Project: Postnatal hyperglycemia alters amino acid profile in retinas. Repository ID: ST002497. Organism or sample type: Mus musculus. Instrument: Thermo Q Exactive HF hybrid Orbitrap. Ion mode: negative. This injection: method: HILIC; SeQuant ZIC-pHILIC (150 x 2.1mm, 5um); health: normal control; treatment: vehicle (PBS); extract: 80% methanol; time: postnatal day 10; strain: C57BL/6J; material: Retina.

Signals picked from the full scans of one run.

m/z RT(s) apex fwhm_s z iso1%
88.0540 714 3.2e4 19 - -
116.0059 714 3.0e4 17 - -
182.0423 714 2.3e4 4 - -
631.2000 714 2.2e4 7 - -
448.1335 715 6.4e4 9 - -
346.0546 715 4.7e4 15 - -
337.0780 715 4.4e4 12 - -
279.0265 715 4.3e4 16 - -
308.0984 715 3.7e4 16 - -
88.0544 715 3.7e4 15 - -
470.1155 715 2.6e4 8 - -
142.0498 715 2.5e4 17 - -
290.0337 716 7.5e4 15 - -
131.9460 716 5.6e4 10 - -
187.9867 716 3.0e4 14 - -
257.0444 716 2.1e4 14 - -
380.1186 716 2.1e4 9 - -
205.9595 716 2.0e4 12 - -
137.0684 716 1.6e4 15 - -
220.9623 716 1.5e4 9 - -
226.0956 716 1.5e4 6 - -
487.1099 716 1.5e4 7 - -
162.0220 718 1.6e5 15 - -
358.1366 718 5.0e4 12 - -
350.1137 718 4.7e4 9 - -
186.0398 718 4.5e4 14 - -
308.0620 718 4.5e4 15 - -
136.0360 718 4.3e4 15 - -
77.0273 718 4.1e4 12 - -
74.0122 718 3.5e4 12 - -
216.0118 718 3.4e4 17 - -
170.9648 718 2.8e4 12 - -
321.1299 718 2.3e4 14 - -
354.0722 718 2.2e4 12 - -
292.0598 718 1.7e4 9 - -
119.0159 718 1.6e4 11 - -
269.0887 718 1.6e4 17 - -
92.0463 720 6.7e4 15 - -
132.0840 720 4.6e4 14 - -
326.0255 720 4.5e4 10 - -
397.1134 720 3.7e4 9 - -
132.1382 720 2.6e4 12 - -
440.1546 720 2.2e4 9 - -
309.0312 720 2.1e4 10 - -
206.0121 721 1.3e5 15 - -
194.0119 721 7.3e4 10 - -
174.0161 721 6.7e4 24 - -
347.0860 721 5.7e4 9 - -
343.0197 721 4.7e4 7 - -
74.0351 721 4.1e4 13 - -
474.1464 721 3.6e4 14 - -
296.0207 721 2.6e4 12 - -
202.0347 721 2.0e4 12 - -
193.0228 721 1.9e4 16 - -
191.0551 721 1.9e4 21 - -
384.0311 721 1.9e4 7 - -
309.0541 721 1.8e4 9 - -
213.9910 721 1.8e4 15 - -
231.9548 721 1.8e4 12 - -
431.0908 721 1.7e4 15 - -
254.0334 721 1.7e4 13 - -
354.0261 721 1.6e4 9 - -
372.1146 723 1.5e5 12 1 14
362.0492 723 7.8e4 11 - -
363.0335 723 6.6e4 12 1 25
248.9833 723 6.1e4 12 - -
504.0773 723 4.2e4 11 - -
386.0622 723 4.1e4 9 - -
369.0677 723 3.9e4 9 - -
305.9952 723 3.8e4 13 - -
261.0724 723 3.3e4 12 - -
217.0822 723 3.1e4 12 - -
278.0514 723 3.0e4 11 - -
88.9868 723 3.0e4 18 - -
223.0453 723 2.5e4 24 - -
401.0252 723 2.1e4 9 - -
91.0386 723 1.8e4 10 - -
489.1400 723 1.6e4 17 - -
326.1102 723 1.6e4 12 - -
192.9874 723 1.5e4 11 - -
362.0314 724 1.0e5 12 - -
323.0551 724 7.5e4 13 - -
254.0150 724 6.2e4 16 - -
130.0864 724 2.9e4 14 - -
236.0299 724 2.8e4 14 - -
294.0286 724 2.5e4 25 - -
210.0326 724 2.4e4 14 - -
363.9830 724 1.9e4 19 - -
236.0041 724 1.9e4 13 - -
194.0037 724 1.9e4 15 - -
72.0079 724 1.9e4 25 - -
302.0726 724 1.8e4 9 - -
304.0784 724 1.7e4 19 - -
444.0672 724 1.6e4 6 - -
192.0129 725 7.2e4 19 - -
366.0498 725 6.0e4 13 - -
446.1180 725 4.1e4 10 - -
296.0620 725 2.8e4 12 - -
112.0604 725 2.6e4 9 - -
170.9959 725 2.5e4 23 - -
259.0544 725 2.3e4 7 - -
456.0660 725 2.0e4 9 - -
504.1236 725 2.0e4 13 - -
306.9890 725 1.9e4 10 - -
190.0645 725 1.8e4 16 - -
450.1723 725 1.6e4 9 - -
146.0270 727 6.4e4 18 - -
182.0119 727 6.1e4 13 - -
249.9842 727 4.7e4 15 - -
68.0493 727 3.2e4 13 - -
104.0147 727 3.1e4 13 - -
323.0914 727 2.2e4 17 - -
336.0392 727 2.1e4 13 - -
344.1194 727 1.6e4 7 - -
194.0241 728 1.3e5 17 - -
239.0767 728 5.8e4 14 - -
430.1022 728 4.8e4 11 1 36
489.1604 728 4.6e4 12 - -
93.0177 728 3.8e4 13 - -
177.0395 728 3.1e4 51 - -
144.0267 728 3.0e4 15 - -
149.0329 728 3.0e4 6 - -
260.0229 728 3.0e4 17 - -
104.0154 728 2.8e4 11 - -
119.0338 728 2.4e4 31 - -
188.0167 728 1.5e4 8 - -
382.0449 730 1.4e5 18 - -
381.0432 730 1.2e5 13 - -
166.0136 730 1.0e5 16 1 9
162.0397 730 8.9e4 19 - -
307.1144 730 5.7e4 17 - -
260.0580 730 2.3e4 13 - -
274.0236 730 2.3e4 13 - -
598.1410 730 1.9e4 8 - -
514.0540 730 1.8e4 8 - -
247.0484 730 1.8e4 16 - -
401.0057 730 1.7e4 13 - -
465.1296 730 1.7e4 11 - -
296.0860 732 8.9e4 16 1 12
399.1188 732 7.5e4 16 1 19
428.0262 732 7.4e4 16 1 19
191.9963 732 7.2e4 15 - -
259.0221 732 6.4e4 15 - -
429.0577 732 5.6e4 11 - -
243.0981 732 4.1e4 15 - -
116.9273 732 4.0e4 6 - -
211.0003 732 3.8e4 18 - -
122.0236 732 3.5e4 21 - -
256.0935 732 3.5e4 14 - -
275.1013 732 3.1e4 16 - -
194.9049 732 2.3e4 16 - -
515.0558 732 1.9e4 15 - -
548.1502 732 1.7e4 12 - -
130.0610 733 6.2e4 6 - -
485.1403 733 5.3e4 11 1 18
136.0320 733 4.2e4 23 - -
175.0908 733 3.8e4 15 - -
136.5475 733 2.7e4 11 - -
549.2165 733 2.5e4 10 - -
421.0643 733 2.4e4 11 - -
192.0170 734 5.9e4 12 - -
147.0618 734 4.8e4 13 - -
250.0928 734 4.5e4 15 - -
111.0188 734 3.1e4 46 - -
549.1006 734 2.8e4 13 - -
117.0415 734 2.2e4 10 - -
211.0247 734 1.7e4 13 - -
146.9972 736 4.8e4 13 - -
94.9963 736 3.1e4 34 - -
274.1870 736 2.2e4 10 - -
120.9797 736 1.7e4 13 - -
185.0559 737 1.4e5 13 1 6
232.0099 737 6.7e4 15 - -
338.0549 737 3.0e4 12 - -
400.0552 737 2.3e4 16 - -
73.0283 738 9.5e4 19 - -
103.0389 738 9.2e4 19 - -
133.0131 738 6.4e4 19 - -
628.0566 738 6.2e4 19 1 21
306.0661 738 4.3e4 12 - -
296.0376 738 3.0e4 16 - -
466.1315 738 2.9e4 16 - -
148.0425 738 1.8e4 29 - -
80.9640 739 6.5e4 43 - -
251.0032 739 5.6e4 17 - -
225.0487 739 3.1e4 16 - -
196.0694 739 2.9e4 15 - -
328.9805 739 2.5e4 13 - -
322.0442 739 2.3e4 14 - -
250.0068 739 1.6e4 17 - -
361.0175 739 1.6e4 12 - -
258.0380 741 1.5e5 12 1 6
168.9897 741 4.7e4 15 - -
295.0664 741 2.0e4 13 - -
294.9931 741 1.6e4 37 - -
339.0566 742 4.0e4 19 - -
313.0038 742 2.2e4 47 - -
85.0283 743 1.4e5 32 - -
278.0336 743 1.0e5 28 - -
190.0348 743 2.4e4 46 - -
